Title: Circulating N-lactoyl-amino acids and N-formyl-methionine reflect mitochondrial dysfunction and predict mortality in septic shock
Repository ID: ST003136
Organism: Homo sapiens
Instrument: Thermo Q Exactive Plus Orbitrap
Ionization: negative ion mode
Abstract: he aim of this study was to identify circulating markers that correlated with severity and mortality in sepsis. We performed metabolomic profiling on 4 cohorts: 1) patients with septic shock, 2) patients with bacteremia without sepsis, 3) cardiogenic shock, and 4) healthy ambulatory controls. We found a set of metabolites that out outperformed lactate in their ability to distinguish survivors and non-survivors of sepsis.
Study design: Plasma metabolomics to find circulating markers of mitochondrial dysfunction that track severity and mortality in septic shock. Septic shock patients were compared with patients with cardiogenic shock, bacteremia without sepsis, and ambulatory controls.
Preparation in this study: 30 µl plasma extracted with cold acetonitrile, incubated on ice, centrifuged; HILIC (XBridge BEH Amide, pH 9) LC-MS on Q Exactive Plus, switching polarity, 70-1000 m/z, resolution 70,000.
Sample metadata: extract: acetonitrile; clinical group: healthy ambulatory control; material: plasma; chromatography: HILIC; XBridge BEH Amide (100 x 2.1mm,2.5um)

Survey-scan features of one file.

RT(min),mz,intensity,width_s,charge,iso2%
5.61,296.901,3.8e5,16,-,-
5.61,248.000,3.5e5,6,-,-
5.61,268.104,2.8e5,9,-,-
5.61,350.870,2.1e5,10,-,-
5.61,201.125,1.9e5,6,-,-
5.61,214.024,1.4e5,5,-,-
5.61,448.847,1.1e5,18,-,-
5.61,265.075,8.6e4,14,-,-
5.61,267.091,7.6e4,13,-,-
5.61,256.237,5.4e4,8,-,-
5.61,276.131,5.0e4,8,-,-
5.62,156.927,5.9e5,6,-,-
5.62,179.038,5.5e5,6,-,-
5.62,115.051,5.3e5,6,-,-
5.62,274.124,2.6e5,9,-,-
5.62,205.083,2.4e5,5,-,-
5.62,411.982,2.0e5,5,-,-
5.62,286.060,1.8e5,6,-,-
5.62,116.047,1.3e5,6,-,-
5.62,292.081,1.2e5,5,-,-
5.62,296.883,1.0e5,8,-,-
5.62,254.891,8.2e4,18,-,-
5.62,144.067,8.0e4,7,-,-
5.62,352.868,7.5e4,18,-,-
5.62,90.010,6.3e4,9,-,-
5.62,492.837,5.3e4,7,-,-
5.64,327.153,4.6e5,6,-,-
5.64,155.046,3.0e5,7,-,-
5.64,314.005,2.0e5,5,-,-
5.64,129.019,1.8e5,9,-,-
5.64,256.086,1.8e5,4,-,-
5.64,91.030,1.8e5,6,-,-
5.64,191.020,1.7e5,7,-,-
5.64,196.926,1.6e5,11,-,-
5.64,199.013,1.5e5,6,-,-
5.64,109.041,8.4e4,11,-,-
5.64,394.859,8.4e4,18,-,-
5.64,145.062,8.3e4,11,-,-
5.64,330.087,5.0e4,5,-,-
5.64,214.960,5.0e4,7,-,-
5.64,107.025,3.6e4,6,-,-
5.66,174.017,6.4e5,5,-,-
5.66,199.002,5.0e5,5,-,-
5.66,252.893,3.7e5,9,-,-
5.66,94.981,3.6e5,7,-,-
5.66,236.861,3.5e5,6,-,-
5.66,253.984,3.3e5,6,-,-
5.66,116.960,3.1e5,8,-,-
5.66,318.096,2.7e5,6,-,-
5.66,212.160,2.6e5,6,-,-
5.66,119.048,2.6e5,6,-,-
5.66,197.034,2.5e5,5,-,-
5.66,303.131,2.5e5,5,-,-
5.66,288.213,1.9e5,5,-,-
5.66,160.949,1.7e5,7,-,-
5.66,95.986,1.5e5,7,-,-
5.66,203.104,1.5e5,5,-,-
5.66,334.839,1.4e5,6,-,-
5.66,193.035,1.4e5,6,-,-
5.66,147.030,1.2e5,15,-,-
5.66,283.264,9.3e4,31,-,-
5.66,72.970,8.3e4,7,-,-
5.66,110.036,3.3e4,5,-,-
5.68,105.019,3.7e5,7,-,-
5.68,117.019,3.5e5,5,-,-
5.70,140.033,4.5e5,7,-,-
5.70,336.971,3.5e5,4,-,-
5.70,132.067,3.1e5,5,-,-
5.70,165.005,2.0e5,4,-,-
5.70,215.033,1.7e5,6,-,-
5.70,221.053,1.3e5,5,-,-
5.72,118.041,5.6e5,5,-,-
5.72,418.974,3.0e5,6,-,-
5.72,257.063,1.8e5,4,-,-
5.72,100.986,1.8e5,5,-,-
5.74,446.063,7.0e5,3,-,-
5.74,442.993,6.6e5,3,-,-
5.74,170.044,6.5e5,6,-,-
5.74,590.968,4.0e5,8,-,-
5.74,672.971,3.3e5,9,-,-
5.74,171.028,3.2e5,38,-,-
5.74,754.973,3.1e5,6,-,-
5.74,426.961,3.0e5,7,-,-
5.74,528.067,2.8e5,6,-,-
5.74,664.984,2.7e5,5,-,-
5.74,198.027,2.6e5,6,-,-
5.74,610.069,1.9e5,5,-,-
5.74,116.024,1.5e5,7,-,-
5.76,648.046,6.2e5,5,-,-
5.76,141.004,5.6e5,36,-,-
5.76,141.040,5.6e5,16,-,-
5.76,70.340,5.3e5,5,-,-
5.76,813.015,3.7e5,5,-,-
5.76,118.970,3.2e5,11,-,-
5.76,444.036,3.2e5,7,-,-
5.76,730.049,2.9e5,5,-,-
5.76,97.027,2.5e5,8,-,-
5.76,419.063,2.2e5,6,-,-
5.76,429.024,2.1e5,18,-,-
5.76,289.012,2.0e5,8,-,-
5.76,337.060,1.5e5,5,-,-
5.78,732.056,4.3e5,6,-,-
5.78,128.005,2.8e5,34,-,-
5.78,362.982,2.3e5,17,-,-
5.78,836.977,2.2e5,10,-,-
5.80,717.044,6.1e5,18,-,-
5.80,304.848,5.9e5,10,-,-
5.80,386.777,3.9e5,9,-,-
5.80,79.451,3.3e5,10,-,-
5.80,113.993,3.0e5,34,-,-
5.80,554.040,2.4e5,20,-,-
5.80,124.999,1.8e5,8,-,-
5.80,918.981,1.6e5,8,-,-
5.80,91.225,1.2e5,7,-,-
5.82,657.498,4.3e5,10,-,-
5.82,386.993,3.2e5,9,-,-
5.82,469.002,2.7e5,10,-,-
5.82,874.487,2.2e5,16,-,-
5.82,659.001,1.9e5,9,-,-
5.82,263.005,1.7e5,14,-,-
5.82,553.015,1.7e5,7,-,-
5.84,537.017,5.6e5,32,-,-
5.84,305.000,4.2e5,5,-,-
5.84,862.004,3.8e5,15,2,-
5.84,809.022,3.5e5,13,-,-
5.84,850.023,3.3e5,11,-,-
5.84,962.051,3.0e5,14,-,-
5.84,914.986,2.7e5,18,-,-
5.84,833.487,2.4e5,11,-,-
5.84,944.006,2.4e5,14,-,-
5.84,444.985,1.3e5,15,-,-
5.84,198.075,1.1e5,9,-,-
5.86,739.501,4.2e5,9,-,-
5.86,121.044,3.8e5,5,-,-
5.86,390.034,3.8e5,33,-,-
5.86,469.057,3.5e5,17,-,-
5.86,780.502,3.5e5,8,-,-
5.86,891.025,3.1e5,10,-,-
5.86,117.019,2.7e5,5,-,-
5.86,73.002,1.5e5,11,-,-
5.86,117.259,1.4e5,32,-,-
5.86,636.043,1.2e5,14,-,-
5.86,91.030,1.0e5,16,-,-
5.88,920.045,2.2e5,16,-,-
5.88,228.062,2.1e5,5,-,-
5.88,701.023,2.0e5,23,-,-
5.88,263.020,1.6e5,14,-,-
5.89,661.042,6.8e5,6,-,-
5.89,210.050,6.4e5,6,-,-
5.89,743.046,5.5e5,7,-,-
5.89,768.020,4.3e5,14,-,-
5.89,579.040,3.5e5,5,-,-
5.89,395.116,3.3e5,5,-,-
5.89,223.006,3.1e5,34,-,-
5.89,559.122,2.8e5,5,-,-
5.89,659.063,1.8e5,5,-,-
5.91,577.059,6.9e5,6,-,-
5.91,825.048,3.2e5,6,-,-
5.91,883.090,3.0e5,6,-,-
5.91,109.041,1.9e5,11,-,-
5.91,125.036,1.7e5,5,-,-
5.91,698.024,1.6e5,13,-,-
5.91,879.547,1.4e5,9,-,-
5.91,756.041,1.1e5,6,-,-
5.93,318.069,6.2e5,10,-,-
5.93,176.044,4.0e5,10,-,-
5.93,400.071,3.7e5,10,-,-
5.93,144.025,3.6e5,36,-,-
5.93,838.043,3.1e5,15,-,-
5.93,90.019,1.1e5,7,-,-
5.95,143.024,5.5e5,36,-,-
5.95,258.047,5.1e5,9,-,-
5.95,340.051,4.2e5,10,-,-
5.95,155.066,3.4e5,9,-,-
5.95,155.033,3.2e5,32,-,-
5.97,596.054,4.4e5,7,-,-
5.97,599.064,4.0e5,8,-,-
5.97,681.067,2.4e5,5,-,-
5.97,234.070,2.3e5,5,-,-
5.97,372.027,2.1e5,8,-,-
5.97,293.034,2.1e5,7,-,-
5.97,504.057,2.1e5,7,-,-
5.97,126.017,1.6e5,13,-,-
5.97,124.006,1.5e5,15,-,-
5.99,239.077,6.6e5,6,-,-
5.99,211.030,3.3e5,6,-,-
5.99,208.020,3.0e5,6,-,-
5.99,172.033,2.6e5,7,-,-
5.99,763.071,1.7e5,5,-,-
5.99,114.020,1.6e5,572,-,-
5.99,290.024,1.5e5,10,-,-
5.99,469.365,1.3e5,14,-,-
6.01,377.056,4.6e5,7,-,-
6.01,305.200,4.5e5,32,-,-
6.01,295.052,4.1e5,9,-,-
6.01,223.131,3.8e5,34,-,-
6.01,541.062,3.2e5,6,-,-
6.01,387.279,3.1e5,32,-,-
6.01,459.059,2.8e5,7,-,-
6.01,113.036,2.6e5,9,-,-
6.01,304.852,2.1e5,8,-,-
6.01,710.982,1.2e5,6,-,-
6.03,111.020,1.5e5,7,-,-
6.03,272.013,1.5e5,6,-,-
6.05,319.052,6.0e5,5,-,-
6.05,401.055,3.4e5,5,-,-
6.05,483.059,2.8e5,5,-,-
6.07,97.027,2.4e5,18,-,-
6.09,307.115,4.1e5,5,-,-
6.09,332.035,4.0e5,5,-,-
6.09,228.049,4.0e5,5,-,-
6.09,250.081,3.9e5,5,-,-
6.09,414.037,2.7e5,5,-,-
6.09,142.026,2.2e5,7,-,-
6.09,123.026,1.2e5,8,-,-
6.09,115.040,1.2e5,10,-,-
6.11,420.098,5.9e5,5,-,-
6.11,119.017,5.4e5,12,-,-
6.11,455.129,4.6e5,5,-,-
6.11,141.032,3.8e5,34,-,-
6.11,502.101,3.4e5,6,-,-
6.11,352.997,3.3e5,5,-,-
6.11,100.010,3.2e5,33,-,-
6.11,584.104,2.0e5,6,-,-
6.12,168.078,4.0e5,6,-,-
6.12,368.977,3.6e5,22,-,-
6.12,140.009,2.1e5,9,-,-
6.14,141.041,6.0e5,21,-,-
6.14,700.955,1.7e5,10,-,-
6.14,99.020,1.4e5,46,-,-
6.14,141.935,1.3e5,12,-,-
6.16,856.944,2.6e5,13,-,-
6.16,979.949,2.1e5,8,-,-
6.16,82.114,1.7e5,10,-,-
6.16,722.462,1.6e5,17,-,-
6.16,221.067,1.4e5,28,-,-
6.16,124.998,1.2e5,20,-,-
6.18,680.957,6.7e5,20,1,-
6.18,493.994,6.7e5,32,-,-
6.18,264.016,6.7e5,29,1,-
6.18,710.481,4.9e5,9,-,-
6.18,616.497,4.1e5,9,-,-
6.18,533.991,3.9e5,13,-,-
6.18,780.503,3.4e5,9,-,-
6.18,628.478,2.8e5,14,2,-
6.18,386.993,2.8e5,9,-,-
6.18,729.975,2.7e5,9,-,-
6.18,815.943,2.0e5,9,-,-
6.20,586.974,6.4e5,11,2,-
6.20,141.029,5.4e5,13,-,-
6.20,688.974,4.0e5,13,-,-
6.20,79.451,3.5e5,8,-,-
6.20,920.046,3.3e5,6,-,-
6.20,545.973,3.0e5,18,-,-
6.20,106.986,2.9e5,36,-,-
6.20,802.954,2.9e5,11,-,-
6.20,884.956,2.8e5,25,-,-
6.20,598.955,2.6e5,20,-,-
6.20,938.947,2.5e5,7,-,-
6.20,897.946,2.4e5,17,-,-
6.20,891.026,2.4e5,6,-,-
6.20,616.020,2.4e5,11,-,-
6.20,804.464,2.2e5,10,-,-
6.20,553.014,2.2e5,17,-,-
6.20,469.001,2.1e5,15,-,-
6.20,672.971,1.3e5,15,-,-
6.20,98.974,1.0e5,13,-,-
6.22,914.986,4.9e5,7,-,-
6.22,698.499,4.8e5,7,-,-
6.22,860.995,4.8e5,10,-,-
6.22,885.964,4.7e5,8,-,-
6.22,534.017,4.4e5,8,-,-
6.22,873.984,4.3e5,9,2,-
6.22,635.991,4.2e5,8,-,-
6.22,594.990,4.2e5,9,-,-
6.22,739.502,3.8e5,8,-,-
6.22,833.485,3.5e5,6,-,-
6.22,553.988,3.5e5,11,-,-
6.22,565.969,3.1e5,13,-,-
6.22,792.484,2.8e5,8,-,-
6.22,112.052,2.6e5,8,-,-
6.22,676.993,2.5e5,7,-,-
6.22,821.505,2.5e5,28,-,-
6.22,639.956,2.2e5,18,-,-
6.22,897.508,2.1e5,32,-,-
6.22,774.942,2.0e5,9,-,-
6.22,782.958,1.8e5,15,-,-
6.22,701.023,1.7e5,7,-,-
6.22,223.038,1.6e5,13,-,-
6.22,886.467,1.6e5,11,-,-
6.22,223.058,1.4e5,37,-,-
6.24,862.003,5.6e5,8,-,-
6.24,657.499,4.7e5,8,-,-
6.24,768.021,3.7e5,7,-,-
6.24,686.018,3.6e5,5,-,-
6.24,76.257,3.5e5,34,-,-
6.24,575.496,3.5e5,9,-,-
6.24,223.035,3.2e5,25,-,-
6.24,619.020,2.9e5,10,-,-
6.24,727.020,2.9e5,7,-,-
6.24,386.771,2.7e5,9,-,-
6.24,73.002,2.7e5,9,-,-
6.24,967.966,2.5e5,10,-,-
6.24,96.759,2.4e5,33,-,-
6.24,845.465,2.3e5,9,2,-
6.24,763.463,2.1e5,6,-,-
6.24,470.051,1.7e5,10,-,-
6.24,91.226,1.2e5,7,-,-
6.26,803.962,5.1e5,13,-,-
6.26,944.007,4.2e5,7,-,-
6.26,751.482,4.0e5,8,2,-
6.26,81.991,3.0e5,26,-,-
6.26,673.028,2.5e5,14,-,-
6.26,606.971,2.3e5,6,-,-
6.26,966.958,2.2e5,15,-,-
6.26,108.007,2.1e5,30,-,-
6.26,331.000,1.6e5,14,-,-
6.26,494.995,1.5e5,20,-,-
6.26,442.993,1.4e5,12,-,-
6.28,140.992,6.7e5,13,-,-
6.28,450.980,6.5e5,21,-,-
6.28,141.043,5.7e5,8,-,-
6.28,495.174,3.3e5,6,-,-
6.28,280.979,1.9e5,15,-,-
6.28,226.028,1.4e5,9,-,-
6.30,745.051,6.3e5,3,-,-
6.30,769.012,5.9e5,3,-,-
6.30,621.036,5.8e5,5,-,-
6.30,113.024,4.9e5,6,-,-
6.30,74.024,3.2e5,8,-,-
6.30,687.009,3.1e5,5,-,-
6.30,286.974,3.0e5,23,-,-
6.30,174.037,3.0e5,24,-,-
6.30,703.039,2.2e5,3,-,-
6.30,136.052,1.5e5,14,-,-
6.30,111.020,8.9e4,23,-,-
6.32,693.059,7.0e5,3,1,44
6.32,168.078,7.0e5,7,-,-
6.32,118.051,6.7e5,3,-,-
6.32,174.088,6.6e5,3,-,-
6.32,135.030,4.5e5,15,-,-
6.32,131.083,4.3e5,5,-,-
6.32,217.030,3.6e5,3,-,-
6.32,539.033,3.2e5,5,1,-
6.32,76.970,3.1e5,3,-,-
6.32,733.052,2.8e5,3,-,-
6.32,775.063,2.7e5,3,-,-
6.32,176.044,2.7e5,8,-,-
6.32,127.051,2.6e5,7,-,-
6.32,395.056,2.5e5,3,-,-
6.32,605.006,2.4e5,3,-,-
6.32,128.035,2.3e5,13,-,-
6.32,227.005,2.2e5,3,-,-
6.32,457.031,2.1e5,5,-,-
6.32,283.264,2.0e5,12,-,-
6.32,155.059,2.0e5,3,-,-
6.32,357.029,2.0e5,5,-,-
6.32,131.035,1.9e5,16,-,-
6.32,113.036,1.8e5,5,-,-
6.32,93.046,1.7e5,3,-,-
6.32,523.003,1.5e5,3,-,-
6.32,253.032,1.5e5,5,-,-
6.32,72.993,1.3e5,13,-,-
6.32,228.024,1.2e5,5,-,-
6.32,644.998,1.2e5,5,-,-
6.32,212.066,1.1e5,6,-,-
6.32,146.025,1.1e5,21,-,-
6.32,84.009,9.6e4,5,-,-
6.32,110.072,8.8e4,7,-,-
6.32,316.115,7.9e4,5,-,-
6.32,116.035,6.4e4,21,-,-
6.34,132.030,4.2e5,12,-,-
6.34,146.046,4.2e5,5,-,-
6.34,165.040,2.9e5,13,-,-
6.34,117.017,2.5e5,8,-,-
6.34,431.023,2.3e5,5,-,-
6.34,261.073,2.2e5,4,-,-
6.34,351.009,2.1e5,6,-,-
6.34,78.265,1.4e5,5,-,-
6.34,433.011,1.1e5,4,-,-
6.34,391.002,7.3e4,6,-,-
6.34,247.094,6.6e4,6,-,-
6.36,201.026,1.9e5,8,-,-
6.36,96.970,8.9e4,13,-,-
6.36,124.040,6.1e4,18,-,-
6.38,80.012,1.2e5,13,-,-
6.38,158.989,8.2e4,18,-,-
6.38,129.092,6.4e4,18,-,-
6.38,99.004,4.2e4,9,-,-
6.38,99.046,2.7e4,9,-,-
6.40,389.126,2.2e5,11,-,-
6.40,270.943,1.3e5,11,-,-
6.40,182.989,9.4e4,15,-,-
6.40,396.115,9.2e4,5,-,-
6.40,114.933,6.5e4,6,-,-
6.40,127.948,5.1e4,5,-,-
6.40,157.994,4.9e4,17,-,-
6.40,105.047,4.6e4,17,-,-
6.40,126.020,4.1e4,17,-,-
6.40,138.020,3.6e4,16,-,-
